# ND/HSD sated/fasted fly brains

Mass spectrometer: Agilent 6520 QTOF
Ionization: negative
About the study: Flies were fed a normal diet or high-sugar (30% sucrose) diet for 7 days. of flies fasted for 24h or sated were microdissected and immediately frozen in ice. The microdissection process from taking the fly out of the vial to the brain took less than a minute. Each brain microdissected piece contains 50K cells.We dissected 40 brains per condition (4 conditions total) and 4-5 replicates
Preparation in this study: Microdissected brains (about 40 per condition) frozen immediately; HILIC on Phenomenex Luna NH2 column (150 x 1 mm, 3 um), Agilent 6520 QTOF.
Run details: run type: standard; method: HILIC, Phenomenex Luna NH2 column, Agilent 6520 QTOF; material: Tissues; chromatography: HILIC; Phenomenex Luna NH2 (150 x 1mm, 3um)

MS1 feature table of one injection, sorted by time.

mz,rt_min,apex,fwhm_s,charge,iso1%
198.953,7.97,6.7e2,33,-,-
237.080,7.99,1.6e3,12,-,-
212.073,7.99,6.5e2,42,-,-
271.165,7.99,6.2e2,8,-,-
235.180,8.00,8.6e2,18,-,-
139.005,8.00,8.5e2,18,-,-
288.911,8.00,8.0e2,8,-,-
152.932,8.00,6.5e2,24,-,-
292.890,8.02,1.8e3,46,1,16
192.902,8.02,1.4e3,56,-,-
330.916,8.02,6.7e2,7,-,-
293.177,8.02,6.1e2,22,-,-
356.995,8.04,6.3e2,14,-,-
98.952,8.07,9.4e2,79,-,-
388.813,8.07,6.9e2,18,-,-
156.947,8.09,1.6e3,34,-,-
245.042,8.09,1.2e3,76,-,-
391.017,8.09,8.4e2,15,-,-
396.860,8.09,8.3e2,57,-,-
254.958,8.09,8.3e2,10,-,-
150.941,8.09,6.8e2,7,-,-
312.905,8.10,1.4e3,31,-,-
288.909,8.12,1.0e3,60,-,-
337.900,8.12,9.7e2,36,-,-
212.911,8.12,6.2e2,13,-,-
205.160,8.12,6.1e2,9,-,-
233.045,8.14,1.7e3,138,-,-
176.929,8.14,1.2e3,46,-,-
233.924,8.15,1.2e3,74,-,-
138.018,8.15,8.5e2,20,-,-
235.181,8.15,7.0e2,18,-,-
150.937,8.15,6.5e2,10,-,-
177.040,8.17,1.1e3,41,-,-
358.875,8.17,9.6e2,7,-,-
352.853,8.17,8.5e2,4,-,-
254.904,8.19,1.1e3,43,-,-
193.053,8.20,1.8e3,129,-,-
315.252,8.20,1.3e3,18,-,-
129.091,8.20,7.3e2,59,-,-
212.915,8.20,7.2e2,29,-,-
274.882,8.20,6.3e2,29,-,-
881.023,8.20,6.1e2,35,-,-
199.006,8.22,9.2e2,15,-,-
199.167,8.22,6.3e2,5,-,-
135.970,8.29,8.5e2,12,-,-
212.911,8.30,6.5e2,8,-,-
180.032,8.35,1.5e3,11,-,-
124.991,8.35,1.3e3,9,-,-
330.983,8.37,7.3e2,6,-,-
261.056,8.39,1.1e3,26,-,-
173.117,8.39,1.0e3,13,-,-
254.906,8.39,9.5e2,11,-,-
807.992,8.39,7.9e2,27,-,-
257.923,8.39,6.2e2,25,-,-
271.087,8.39,6.1e2,19,-,-
958.970,8.40,8.9e2,30,-,-
257.156,8.42,7.4e2,14,-,-
352.850,8.44,6.5e2,8,-,-
214.906,8.44,6.1e2,16,-,-
234.924,8.45,1.1e3,16,-,-
309.203,8.47,7.0e2,7,-,-
605.998,8.47,6.8e2,97,-,-
380.977,8.49,8.8e2,7,-,-
338.897,8.49,7.9e2,64,-,-
138.020,8.49,6.5e2,35,-,-
285.047,8.50,1.3e3,94,-,-
120.037,8.50,1.1e3,10,-,-
199.169,8.50,9.7e2,30,-,-
138.941,8.50,9.0e2,75,-,-
358.879,8.50,8.5e2,57,-,-
396.858,8.50,8.1e2,7,-,-
227.201,8.50,7.7e2,33,-,-
192.902,8.52,1.3e3,99,-,-
312.907,8.52,1.0e3,42,-,-
233.921,8.52,1.0e3,10,-,-
338.892,8.52,9.6e2,11,-,-
254.902,8.52,8.6e2,8,-,-
270.927,8.52,8.0e2,12,-,-
380.970,8.52,7.6e2,13,-,-
380.898,8.52,6.5e2,26,-,-
137.935,8.54,8.1e2,66,-,-
268.156,8.57,6.7e2,17,-,-
807.993,8.57,6.2e2,34,-,-
121.029,8.60,9.1e2,56,-,-
227.198,8.60,7.7e2,11,-,-
212.913,8.60,7.2e2,25,-,-
1003.927,8.62,6.5e2,21,-,-
727.993,8.62,6.1e2,58,-,-
249.149,8.64,7.8e2,11,-,-
234.921,8.65,1.0e3,48,-,-
396.863,8.69,8.2e2,16,-,-
310.896,8.69,8.0e2,9,-,-
253.020,8.70,1.0e3,60,-,-
169.086,8.70,9.7e2,9,-,-
338.896,8.70,8.1e2,20,-,-
1031.982,8.70,6.8e2,29,-,-
274.881,8.70,6.2e2,37,-,-
134.975,8.74,8.9e2,16,-,-
1042.040,8.74,7.4e2,70,-,-
958.978,8.74,7.1e2,8,-,-
227.203,8.74,6.2e2,10,-,-
330.911,8.77,9.4e2,43,-,-
257.923,8.77,8.7e2,13,-,-
307.189,8.79,1.1e3,11,-,-
337.898,8.79,9.7e2,42,-,-
138.940,8.79,7.5e2,12,-,-
177.040,8.80,1.1e3,64,-,-
120.038,8.82,8.8e2,82,-,-
352.857,8.84,7.5e2,55,-,-
312.908,8.87,9.0e2,8,-,-
122.967,8.87,6.5e2,24,-,-
281.247,8.87,6.1e2,6,-,-
396.859,8.89,6.2e2,13,-,-
209.932,8.89,6.1e2,9,-,-
272.879,8.92,7.1e2,22,-,-
285.046,8.94,1.3e3,45,-,-
209.066,8.94,9.7e2,25,-,-
212.910,8.95,8.6e2,17,-,-
129.091,9.04,9.7e2,19,-,-
61.989,9.04,9.7e2,14,-,-
417.075,9.04,6.4e2,46,-,-
270.881,9.05,1.6e3,39,-,-
254.958,9.07,9.2e2,28,-,-
256.235,9.09,6.7e2,34,-,-
176.982,9.12,1.5e3,79,-,-
270.203,9.15,8.5e2,14,-,-
212.071,9.15,6.4e2,18,-,-
176.927,9.17,1.2e3,42,-,-
134.972,9.17,9.7e2,42,-,-
958.971,9.17,7.9e2,74,-,-
352.850,9.17,6.6e2,11,-,-
204.911,9.20,6.7e2,24,-,-
271.084,9.20,6.5e2,18,-,-
227.199,9.24,8.6e2,31,-,-
807.988,9.25,7.2e2,19,-,-
209.070,9.27,6.4e2,11,-,-
225.112,9.29,1.8e3,16,-,-
256.236,9.29,8.0e2,12,-,-
261.057,9.30,8.9e2,81,-,-
176.927,9.30,8.5e2,26,-,-
235.180,9.37,7.7e2,56,-,-
253.023,9.39,7.3e2,8,-,-
234.923,9.40,1.1e3,22,-,-
287.912,9.44,6.6e2,5,-,-
254.958,9.45,8.2e2,25,-,-
138.019,9.49,6.3e2,22,-,-
233.925,9.50,1.4e3,21,-,-
138.941,9.50,8.9e2,62,-,-
230.984,9.50,7.0e2,10,-,-
234.921,9.54,9.8e2,15,-,-
199.170,9.54,8.0e2,21,-,-
253.019,9.55,9.5e2,13,-,-
188.940,9.55,6.6e2,12,-,-
227.200,9.57,7.4e2,27,-,-
121.031,9.59,6.6e2,5,-,-
1031.982,9.60,6.4e2,109,-,-
249.029,9.64,1.3e3,12,-,-
287.910,9.64,7.5e2,28,-,-
288.909,9.65,1.8e3,49,-,-
214.917,9.65,7.7e2,17,-,-
256.237,9.65,6.7e2,16,-,-
210.924,9.67,1.8e3,19,-,-
270.882,9.67,1.1e3,26,-,-
140.981,9.67,6.2e2,18,-,-
233.924,9.69,1.4e3,58,-,-
325.020,9.69,7.4e2,16,-,-
135.971,9.70,8.2e2,36,-,-
235.182,9.70,7.3e2,29,-,-
310.901,9.72,1.4e3,41,-,-
285.045,9.72,9.9e2,19,-,-
381.089,9.72,6.7e2,14,-,-
233.046,9.74,1.2e3,28,-,-
176.928,9.74,6.3e2,28,-,-
997.018,9.79,9.3e2,7,-,-
245.042,9.79,8.3e2,13,-,-
691.975,9.80,1.1e3,70,-,-
254.960,9.82,7.8e2,6,-,-
94.982,9.82,7.4e2,13,-,-
325.022,9.84,1.1e3,5,-,-
231.088,9.84,7.6e2,22,-,-
264.159,9.84,6.2e2,18,-,-
339.033,9.84,6.1e2,34,-,-
209.068,9.85,7.3e2,68,-,-
253.021,9.87,8.0e2,12,-,-
254.902,9.87,6.1e2,15,-,-
177.042,9.90,1.1e3,17,-,-
254.956,9.90,7.4e2,7,-,-
271.084,9.90,6.2e2,20,-,-
217.071,9.94,1.4e3,47,-,-
241.074,9.94,7.2e2,21,-,-
196.986,9.94,6.9e2,12,-,-
234.921,9.95,1.2e3,16,-,-
122.968,9.97,9.6e2,21,-,-
186.973,9.97,8.5e2,59,-,-
248.182,9.97,6.8e2,13,-,-
152.933,9.99,7.2e2,10,-,-
245.046,9.99,6.7e2,10,-,-
138.945,9.99,6.1e2,11,-,-
152.034,9.99,6.1e2,6,-,-
231.085,10.00,1.0e3,14,-,-
